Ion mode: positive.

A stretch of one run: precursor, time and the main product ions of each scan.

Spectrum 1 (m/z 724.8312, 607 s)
mz: [721.1545, 685.4354, 721.4934, 724.8261, 686.4398, 721.8289, 722.1544, 720.8174, 663.4446, 722.4900, 706.8209, 117.0913, 551.3323, 706.1490]
int: [100, 97, 89, 73, 47, 46, 16, 15, 13, 11, 10, 9, 9, 8]

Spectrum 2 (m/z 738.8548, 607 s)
mz: [735.5002, 736.1723, 735.8336, 721.1488, 738.8447, 117.0901, 99.0816, 720.8279, 733.5359, 735.1695, 736.4703, 318.2265, 677.4512, 491.3257]
int: [100, 80, 76, 35, 33, 32, 27, 26, 23, 23, 23, 21, 19, 18]

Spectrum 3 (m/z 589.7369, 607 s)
mz: [589.7360, 587.5392, 193.1151, 255.1068, 586.6991, 438.9848, 173.1607, 586.6447, 369.2531, 313.2057, 561.3959, 351.7154, 233.1705, 459.2892]
int: [100, 11, 9, 8, 8, 7, 7, 7, 7, 6, 6, 6, 6, 6]

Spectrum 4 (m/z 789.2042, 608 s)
mz: [789.2023, 785.1995, 785.5303, 787.5512, 769.5206, 770.2321, 787.2089, 735.4913, 784.8605, 784.5409, 747.7169, 166.1290, 786.5598, 740.5123]
int: [100, 12, 11, 9, 6, 5, 4, 4, 4, 4, 4, 3, 3, 3]

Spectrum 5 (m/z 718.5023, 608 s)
mz: [715.8153, 715.4780, 716.1491, 716.4911, 409.2645, 286.8622, 718.5002, 467.3091, 342.2211, 466.3013, 351.2262, 496.3295, 306.2023, 445.2796]
int: [100, 76, 65, 29, 27, 26, 22, 22, 19, 18, 16, 16, 15, 15]

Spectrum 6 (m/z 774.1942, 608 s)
mz: [770.1884, 770.5242, 774.1933, 770.8582, 769.8566, 771.1931, 755.1765, 772.5338, 771.5258, 770.2606, 771.0590, 325.2199, 721.1617, 715.7978]
int: [100, 54, 49, 26, 18, 13, 11, 9, 7, 7, 7, 5, 5, 4]

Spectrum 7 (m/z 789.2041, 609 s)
mz: [789.2034, 785.5367, 785.2085, 787.5499, 784.8710, 785.8712, 740.5012, 124.0885, 787.2039, 619.4750, 786.5306, 769.5237, 108.0852, 387.2348]
int: [100, 12, 8, 7, 6, 5, 4, 4, 3, 3, 3, 3, 3, 3]

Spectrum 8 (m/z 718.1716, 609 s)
mz: [715.8135, 716.1534, 715.4861, 716.4924, 467.3098, 409.7739, 714.9761, 175.1350, 247.8294, 99.0823, 495.3195, 215.1412, 467.8147, 563.3724]
int: [100, 80, 53, 35, 21, 21, 18, 17, 16, 16, 15, 15, 14, 14]

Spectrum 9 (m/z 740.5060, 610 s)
mz: [740.5060, 738.5269, 738.8545, 737.5010, 157.1214, 736.9808, 175.1338, 518.3403, 320.8858, 505.3346, 706.4858, 563.3770, 273.1844, 117.0911]
int: [100, 4, 4, 2, 2, 1, 1, 1, 1, 1, 1, 1, 1, 1]

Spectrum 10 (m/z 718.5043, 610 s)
mz: [715.8162, 715.4838, 716.1583, 716.4925, 438.2892, 716.8163, 409.2628, 305.8695, 247.8254, 175.1298, 496.8402, 489.8190, 437.2820, 525.3440]
int: [100, 73, 70, 64, 34, 28, 27, 27, 20, 19, 19, 19, 18, 18]

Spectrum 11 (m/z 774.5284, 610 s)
mz: [774.5285, 770.5333, 770.8568, 755.1842, 772.8872, 770.1917, 771.1978, 771.5261, 772.5429, 740.5203, 195.1501, 755.5121, 632.3984, 699.3714]
int: [100, 30, 21, 11, 10, 8, 7, 7, 6, 4, 4, 4, 3, 3]

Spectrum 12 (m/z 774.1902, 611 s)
mz: [774.1973, 770.1821, 770.5269, 754.8501, 769.8524, 771.5374, 305.8736, 770.0439, 123.0420, 497.3282, 769.5385, 429.3008, 715.4781, 740.1794]
int: [100, 38, 31, 10, 9, 8, 6, 6, 5, 5, 5, 5, 5, 5]

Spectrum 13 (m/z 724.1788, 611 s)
mz: [721.4907, 720.8253, 721.1567, 685.4299, 721.8234, 686.4404, 722.1490, 706.1559, 706.4804, 721.9793, 679.4699, 117.0922, 724.1795, 344.9022]
int: [100, 98, 90, 78, 40, 34, 26, 26, 26, 23, 20, 19, 17, 16]

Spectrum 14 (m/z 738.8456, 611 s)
mz: [735.5011, 735.8298, 736.4986, 175.1356, 735.1639, 736.7335, 721.1667, 736.8644, 736.1628, 735.9846, 715.8184, 725.5048, 161.1196, 467.8112]
int: [100, 67, 46, 41, 38, 35, 33, 30, 29, 26, 23, 23, 21, 21]

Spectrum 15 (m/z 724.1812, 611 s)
mz: [721.4897, 721.1599, 720.8248, 685.4344, 686.4346, 721.8264, 722.2311, 325.2205, 117.0914, 722.4906, 447.2931, 706.4798, 389.2531, 505.3342]
int: [100, 96, 79, 52, 25, 24, 24, 22, 22, 22, 21, 20, 18, 18]

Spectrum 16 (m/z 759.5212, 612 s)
mz: [755.5201, 755.8513, 759.5141, 756.1849, 755.1795, 756.5135, 706.4872, 740.8482, 740.5087, 757.1946, 757.0259, 706.1421, 707.1482, 755.3408]
int: [100, 79, 78, 29, 23, 20, 16, 12, 10, 10, 8, 7, 7, 7]

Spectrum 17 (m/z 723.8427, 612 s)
mz: [721.4891, 721.1601, 720.8204, 723.8488, 721.8285, 685.4348, 115.0748, 157.1223, 720.1785, 306.2040, 81.0320, 722.1564, 722.2363, 305.8724]
int: [100, 98, 81, 60, 58, 50, 32, 26, 23, 22, 21, 21, 20, 19]

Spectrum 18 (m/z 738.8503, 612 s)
mz: [736.4845, 738.8545, 735.8317, 736.9839, 735.5203, 736.7379, 735.4824, 447.2941, 438.7942, 99.0805, 735.1616, 467.3165, 505.3341, 680.4554]
int: [100, 78, 76, 72, 64, 60, 58, 49, 44, 36, 35, 35, 35, 34]

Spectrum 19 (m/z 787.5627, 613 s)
mz: [784.1971, 783.8602, 784.5386, 783.5300, 785.0623, 785.5411, 784.8787, 784.0338, 741.1691, 740.1694, 350.1856, 725.4980, 679.4412, 759.5118]
int: [100, 86, 75, 52, 30, 29, 28, 27, 26, 24, 21, 21, 20, 20]

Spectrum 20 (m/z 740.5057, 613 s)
mz: [740.5066, 738.5211, 738.8555, 117.0929, 737.5209, 325.2240, 305.8699, 175.1335, 447.2901, 736.9921, 339.8954, 247.8329, 723.4889, 621.4329]
int: [100, 4, 3, 2, 2, 1, 1, 1, 1, 1, 1, 1, 1, 1]

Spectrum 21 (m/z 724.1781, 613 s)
mz: [721.1583, 720.8264, 685.4296, 724.1796, 720.4986, 679.4542, 721.4965, 505.3308, 467.8102, 447.2952, 721.8242, 438.2871, 722.2220, 233.1736]
int: [100, 92, 82, 55, 45, 41, 41, 40, 38, 37, 37, 35, 33, 32]

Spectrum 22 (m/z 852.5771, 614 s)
mz: [852.5741, 848.5806, 850.5942, 850.9233, 848.2411, 768.0239, 273.1917, 774.5334, 849.2648, 849.1047, 427.7900, 435.3012, 740.5045, 848.4111]
int: [100, 29, 24, 22, 19, 11, 11, 11, 11, 9, 9, 9, 9, 8]

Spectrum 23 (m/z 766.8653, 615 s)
mz: [764.1769, 764.5192, 740.5038, 765.1769, 740.8403, 764.8409, 741.1768, 157.1223, 233.1742, 621.4170, 763.5401, 554.3493, 380.2533, 395.2354]
int: [100, 96, 88, 86, 83, 79, 78, 66, 57, 48, 43, 41, 34, 34]

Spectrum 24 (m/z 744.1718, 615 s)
mz: [740.5060, 740.8387, 741.1757, 740.1704, 741.5095, 741.8427, 744.1700, 726.1640, 725.8307, 725.4998]
int: [100, 100, 49, 41, 22, 7, 6, 5, 5, 4]

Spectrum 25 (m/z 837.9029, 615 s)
mz: [837.9019, 833.8943, 833.5723, 834.2347, 818.8937, 725.8290, 783.5376, 788.8740, 447.3009, 782.2609, 725.5021, 834.0810, 726.8713, 511.9977]
int: [100, 24, 16, 14, 9, 8, 7, 7, 6, 6, 6, 5, 5, 5]

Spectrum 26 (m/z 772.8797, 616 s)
mz: [769.8610, 769.5180, 769.1794, 770.1891, 770.5264, 772.8818, 768.8658, 770.8492, 233.1790, 540.3543, 755.1745, 769.0101, 269.1893, 771.1947]
int: [100, 92, 60, 46, 44, 34, 32, 18, 17, 17, 15, 15, 14, 14]

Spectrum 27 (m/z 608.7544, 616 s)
mz: [608.7492, 554.8743, 605.4182, 603.0159, 175.1346, 215.1561, 577.7117, 601.7484, 117.0904, 290.1558, 496.3404, 605.9127, 372.2339, 553.3018]
int: [100, 14, 14, 12, 11, 11, 10, 10, 9, 9, 9, 9, 8, 8]

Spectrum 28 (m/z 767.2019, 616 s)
mz: [764.5338, 764.8531, 765.5095, 540.3515, 467.8083, 740.8232, 489.3206, 764.1896, 160.1418, 482.3165, 335.2246, 477.3028, 563.3752, 640.9021]
int: [100, 96, 95, 69, 63, 58, 55, 54, 47, 46, 45, 43, 43, 43]

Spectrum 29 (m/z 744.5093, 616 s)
mz: [740.8416, 740.5061, 741.1750, 741.5076, 744.5060, 741.8412, 725.8324, 725.4878, 726.1645, 740.1725, 726.4974, 389.2520]
int: [100, 68, 62, 33, 17, 16, 6, 6, 5, 4, 4, 3]

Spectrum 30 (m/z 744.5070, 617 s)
mz: [740.8416, 740.5027, 741.1748, 741.5078, 744.5045, 741.8369, 740.1692, 725.8289, 725.4988, 726.1607, 726.5003]
int: [100, 71, 61, 27, 18, 12, 7, 6, 6, 6, 3]

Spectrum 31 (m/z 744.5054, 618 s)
mz: [740.8394, 740.5065, 741.1744, 744.5051, 741.5106, 725.8251, 741.8459, 725.5042, 740.1747, 726.1561, 742.5170, 742.1844, 157.1220, 117.0906]
int: [100, 73, 60, 28, 19, 10, 10, 9, 9, 7, 5, 4, 4, 3]

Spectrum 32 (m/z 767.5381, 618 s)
mz: [540.3612, 764.5030, 764.8370, 467.3087, 765.5330, 764.1622, 247.8306, 763.5334, 725.4978, 354.9063, 489.8387, 281.8588, 496.3272, 451.2663]
int: [100, 95, 84, 70, 69, 64, 61, 55, 54, 49, 47, 46, 40, 38]

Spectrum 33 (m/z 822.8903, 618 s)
mz: [822.8891, 819.2235, 818.8876, 818.5638, 820.5676, 819.5912, 803.8785, 819.8798, 820.0636, 803.5342, 725.8353, 821.2209, 769.5314, 117.0927]
int: [100, 77, 69, 46, 23, 23, 21, 18, 18, 15, 14, 12, 11, 11]

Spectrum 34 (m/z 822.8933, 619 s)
mz: [822.8920, 819.2224, 818.8812, 818.5564, 819.5585, 820.0880, 819.8934, 820.5533, 819.3015, 820.2715, 429.8174, 117.0844, 740.8658, 765.1932]
int: [100, 81, 72, 49, 31, 16, 16, 15, 15, 12, 11, 10, 10, 10]

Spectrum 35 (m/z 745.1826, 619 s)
mz: [745.1814, 741.5107, 741.1752, 725.4946, 725.8338, 741.8477, 740.8372, 175.1319, 621.4124, 740.4924, 700.2446, 742.8450, 597.2613, 514.2517]
int: [100, 54, 51, 38, 35, 33, 12, 10, 9, 9, 9, 8, 8, 8]

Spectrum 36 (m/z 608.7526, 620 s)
mz: [608.7538, 311.2181, 605.3861, 324.8957, 339.1651, 321.1398, 421.7292, 409.7608, 179.1166, 271.1261, 243.1795, 275.1539, 526.0015, 605.9180]
int: [100, 10, 10, 8, 8, 8, 8, 7, 7, 7, 6, 6, 6, 6]

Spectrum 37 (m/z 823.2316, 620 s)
mz: [823.2289, 819.2266, 821.5727, 819.5675, 820.5562, 818.8887, 821.2458, 774.1808, 774.5361, 804.5492, 803.5401, 175.1357, 354.9058, 804.2031]
int: [100, 17, 17, 11, 10, 7, 7, 6, 6, 6, 5, 5, 4, 4]

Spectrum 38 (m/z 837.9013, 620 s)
mz: [837.9031, 835.9122, 834.5804, 836.0987, 725.4938, 173.0799, 834.8894, 833.9083, 834.0598, 101.0973, 833.5760, 679.4539, 835.0375, 835.5998]
int: [100, 10, 9, 9, 8, 7, 6, 6, 6, 5, 5, 5, 4, 4]

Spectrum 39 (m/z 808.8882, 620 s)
mz: [808.8910, 804.8790, 807.0770, 789.5374, 806.9035, 175.1362, 641.5028, 788.8732, 789.1979, 804.5513, 805.8976, 769.6879, 182.0952, 806.5516]
int: [100, 24, 22, 17, 17, 15, 12, 12, 12, 11, 10, 9, 8, 8]

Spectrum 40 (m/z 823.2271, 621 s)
mz: [823.2286, 821.5789, 819.2198, 821.2347, 819.5510, 819.5886, 818.5726, 803.5499, 820.0976, 818.8943, 774.5352, 803.8920, 820.5889, 551.7073]
int: [100, 17, 12, 11, 9, 8, 7, 6, 6, 6, 6, 5, 5, 5]

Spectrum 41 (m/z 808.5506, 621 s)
mz: [808.5489, 804.8908, 804.5400, 804.2058, 806.5864, 806.5417, 806.9050, 642.5170, 789.2026, 759.5292, 788.8716, 805.5526, 783.0414, 805.2198]
int: [100, 27, 25, 20, 19, 17, 17, 16, 15, 12, 10, 8, 7, 7]

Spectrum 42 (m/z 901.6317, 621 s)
mz: [901.6338, 898.9030, 898.6315, 847.5715, 725.5058, 803.8716, 842.9597, 899.9517, 538.6174, 481.0075, 789.8702, 810.9377, 867.9454, 237.1149]
int: [100, 8, 8, 7, 6, 6, 5, 5, 5, 5, 5, 5, 5, 5]

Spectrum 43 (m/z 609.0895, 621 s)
mz: [609.0880, 606.4339, 607.4706, 438.7748, 466.7999, 322.9997, 479.0138, 347.9237, 305.1617, 529.0460, 173.1574, 195.1021, 249.1067, 487.3332]
int: [100, 14, 11, 10, 9, 8, 7, 7, 6, 6, 6, 5, 5, 5]

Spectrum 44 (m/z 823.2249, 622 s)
mz: [823.2272, 819.5706, 774.2093, 818.8843, 774.5452, 821.2316, 785.0567, 821.0789, 821.5847, 725.5055, 371.2351, 803.5513, 774.8658, 819.2281]
int: [100, 19, 16, 14, 11, 9, 8, 8, 8, 7, 7, 6, 6, 6]

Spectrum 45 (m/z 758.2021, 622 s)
mz: [755.5241, 754.8453, 756.5372, 756.0414, 755.1797, 755.8584, 755.2195, 380.7513, 389.2445, 446.2807, 525.3494, 755.0010, 754.5692, 467.3135]
int: [100, 87, 55, 46, 38, 33, 27, 25, 25, 21, 21, 20, 20, 19]

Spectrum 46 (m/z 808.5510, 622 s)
mz: [808.5504, 804.5429, 759.8442, 805.2216, 804.2114, 789.2108, 806.5648, 804.8874, 789.5414, 759.5165, 692.7231, 725.4609, 804.7968, 789.8835]
int: [100, 39, 13, 13, 12, 11, 11, 10, 8, 8, 7, 7, 7, 6]

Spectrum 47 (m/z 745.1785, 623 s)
mz: [745.1777, 741.1798, 741.5061, 725.8265, 725.4920, 741.8524, 743.1857, 726.1682, 743.5071, 117.0918, 101.0974, 742.5142, 175.1326, 380.2354]
int: [100, 15, 13, 10, 9, 7, 7, 7, 4, 4, 4, 4, 3, 3]

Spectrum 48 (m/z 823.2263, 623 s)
mz: [823.2254, 821.5724, 818.8731, 821.2457, 774.1986, 819.5420, 820.5880, 737.4986, 819.0589, 819.8884, 378.9107, 803.1956, 99.0800, 786.5404]
int: [100, 25, 14, 11, 7, 7, 6, 5, 5, 4, 4, 4, 4, 4]

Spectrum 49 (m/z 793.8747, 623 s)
mz: [793.8754, 789.8751, 790.2088, 789.5435, 774.1994, 774.5382, 774.8562, 740.5157, 790.5475, 790.0516, 788.8667, 791.2192, 740.8329, 792.2250]
int: [100, 70, 49, 34, 25, 24, 22, 19, 19, 17, 12, 11, 11, 10]

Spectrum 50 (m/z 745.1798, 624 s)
mz: [745.1765, 743.5193, 725.4897, 741.5206, 725.8304, 743.1976, 741.1792, 726.1588, 99.0802, 742.5215, 726.4943, 117.0945, 742.7675, 525.3553]
int: [100, 8, 7, 6, 5, 5, 5, 4, 3, 3, 3, 3, 2, 2]

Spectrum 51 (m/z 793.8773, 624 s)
mz: [793.8707, 789.8743, 790.2130, 789.5417, 790.5305, 774.2003, 740.5209, 791.5439, 774.5352, 790.8793, 774.8712, 791.0582, 474.3030, 264.1746]
int: [100, 64, 49, 39, 26, 21, 17, 17, 14, 12, 12, 10, 8, 7]

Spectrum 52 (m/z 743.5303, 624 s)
mz: [740.5078, 740.1725, 740.8401, 741.1741, 725.8386, 739.5406, 743.5242, 740.0174, 467.8095, 679.4531, 87.0431, 726.1633, 344.2333, 725.4963]
int: [100, 90, 56, 22, 15, 9, 9, 8, 8, 6, 5, 5, 5, 5]

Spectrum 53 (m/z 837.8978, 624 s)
mz: [837.9002, 173.0815, 836.0971, 836.2503, 835.5940, 321.8751, 745.1545, 774.2004, 834.5455, 823.9074, 806.3640, 835.8881, 503.6601, 833.8658]
int: [100, 12, 8, 8, 7, 6, 5, 5, 4, 4, 4, 4, 4, 4]

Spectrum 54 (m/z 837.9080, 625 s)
mz: [837.9003, 835.6082, 836.0950, 835.1226, 836.2473, 583.8915, 611.4034, 835.2789, 264.1750, 759.8692, 526.3525, 818.5394, 774.5263, 99.0808]
int: [100, 10, 9, 8, 7, 5, 5, 5, 5, 4, 4, 4, 4, 4]

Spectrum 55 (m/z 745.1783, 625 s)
mz: [745.1788, 725.8322, 743.1914, 725.4910, 743.5243, 741.5000, 186.1252, 438.2842, 525.3469, 101.0959, 117.0904, 305.8730, 741.1788, 409.7650]
int: [100, 7, 6, 5, 3, 3, 3, 2, 2, 2, 2, 2, 2, 2]

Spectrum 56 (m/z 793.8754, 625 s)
mz: [793.8739, 789.8739, 790.1990, 789.5397, 790.5466, 774.5244, 791.5428, 790.8684, 792.2220, 791.0288, 745.1817, 740.8338, 792.0602, 753.2619]
int: [100, 54, 27, 25, 22, 13, 13, 12, 12, 10, 9, 8, 8, 7]

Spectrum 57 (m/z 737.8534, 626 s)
mz: [735.1717, 735.4918, 247.8325, 467.3081, 438.7910, 524.3392, 734.0186, 248.1679, 506.3385, 99.0799, 438.2916, 186.1267, 734.8214, 175.1325]
int: [100, 58, 44, 40, 34, 33, 27, 25, 24, 23, 23, 22, 22, 22]

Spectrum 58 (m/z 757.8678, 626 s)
mz: [755.1752, 757.8741, 754.8416, 754.0416, 754.5175, 756.0605, 755.0014, 117.0841, 380.2421, 447.2946, 402.2405, 503.3136, 754.2890, 388.2180]
int: [100, 92, 91, 65, 65, 61, 53, 52, 44, 43, 42, 41, 41, 39]

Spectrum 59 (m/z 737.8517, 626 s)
mz: [735.1646, 735.4979, 734.8306, 734.5297, 735.8286, 247.8326, 734.0225, 186.1235, 409.2636, 117.0934, 175.1297, 525.3612, 438.3031, 524.8402]
int: [100, 78, 69, 52, 46, 46, 37, 33, 32, 28, 22, 21, 21, 20]

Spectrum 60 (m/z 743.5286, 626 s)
mz: [740.5021, 740.8345, 740.1683, 741.4969, 741.1713, 737.4961, 739.8431, 739.9868, 725.5048, 447.2983, 117.0914, 409.7655, 740.0272, 725.8341]
int: [100, 67, 53, 27, 25, 20, 20, 18, 17, 16, 15, 14, 14, 13]

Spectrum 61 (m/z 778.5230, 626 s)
mz: [774.5309, 774.8596, 775.1946, 775.5309, 774.1917, 725.8325, 778.5325, 760.1902, 759.5150, 775.8582, 776.1823, 725.4978, 775.2700, 776.5524]
int: [100, 96, 46, 20, 14, 10, 10, 7, 7, 6, 5, 5, 5, 4]

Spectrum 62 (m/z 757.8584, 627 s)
mz: [755.5295, 754.0211, 754.8223, 754.1743, 754.5023, 755.8452, 757.8668, 755.1784, 488.3273, 344.8986, 755.2285, 496.3277, 247.8355, 325.2204]
int: [100, 98, 92, 90, 80, 73, 69, 61, 45, 44, 41, 37, 37, 36]

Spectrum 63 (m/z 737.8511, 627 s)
mz: [734.8269, 735.1652, 175.1329, 735.8265, 467.3127, 735.4893, 409.2632, 583.3956, 496.3273, 438.2829, 186.1260, 247.8282, 99.0793, 466.3042]
int: [100, 79, 68, 48, 45, 43, 37, 35, 30, 29, 26, 26, 25, 24]

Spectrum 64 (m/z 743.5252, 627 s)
mz: [740.5135, 740.1678, 740.8439, 741.5288, 741.1713, 743.5346, 467.3014, 737.5162, 740.2405, 137.1071, 621.4174, 380.2414, 466.3144, 725.8149]
int: [100, 78, 75, 32, 30, 29, 27, 25, 25, 24, 22, 20, 20, 19]

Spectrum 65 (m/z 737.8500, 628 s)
mz: [735.4971, 233.1759, 467.3143, 734.8256, 734.5322, 496.3337, 306.2049, 735.1558, 400.2514, 438.2852, 524.3307, 380.2428, 157.1230, 267.1766]
int: [100, 62, 49, 48, 47, 44, 43, 38, 36, 36, 36, 36, 35, 34]

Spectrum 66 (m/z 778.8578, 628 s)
mz: [774.8611, 775.1932, 775.5361, 774.5267, 759.8564, 775.8762, 759.5248, 760.1770, 725.8160, 776.8706, 759.5714, 775.4271, 776.0432, 726.1686]
int: [100, 84, 31, 26, 16, 13, 10, 9, 7, 6, 6, 6, 6, 5]

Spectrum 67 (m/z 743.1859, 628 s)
mz: [740.8393, 740.5122, 740.1801, 740.2356, 741.5101, 741.1605, 351.2236, 739.5071, 739.9935, 439.2898, 740.3129, 725.8319, 467.3132, 735.4821]
int: [100, 96, 91, 41, 33, 31, 28, 28, 26, 26, 26, 25, 23, 22]

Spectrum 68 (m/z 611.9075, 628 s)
mz: [608.7503, 609.0873, 609.4312, 609.7529, 611.9062, 609.9329, 609.6200, 535.3207, 553.9808, 320.9902, 301.1995, 351.2057, 323.1845, 342.2180]
int: [100, 87, 50, 29, 24, 15, 11, 10, 10, 10, 9, 9, 9, 9]

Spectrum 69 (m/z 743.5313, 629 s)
mz: [740.5210, 740.1711, 740.2396, 740.8375, 679.4637, 741.4946, 737.5043, 739.9886, 389.2510, 741.1739, 583.9022, 725.4938, 215.1494, 561.3695]
int: [100, 99, 64, 63, 57, 56, 55, 52, 49, 46, 44, 44, 37, 37]

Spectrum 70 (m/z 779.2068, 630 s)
mz: [779.1999, 775.1999, 775.5347, 760.1762, 774.8516, 777.2071, 759.5173, 775.8817, 776.1932, 776.5495, 759.8533, 760.5169, 735.4802, 777.5540]
int: [100, 65, 55, 25, 23, 20, 20, 16, 15, 15, 15, 13, 12, 11]

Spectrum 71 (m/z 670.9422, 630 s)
mz: [670.9458, 377.2163, 667.5698, 667.7911, 669.1146, 210.0890, 539.2679, 667.9216, 375.1861, 668.4791, 446.7845, 669.3282, 441.2757, 667.4607]
int: [100, 20, 19, 17, 14, 14, 13, 13, 13, 12, 12, 12, 11, 11]
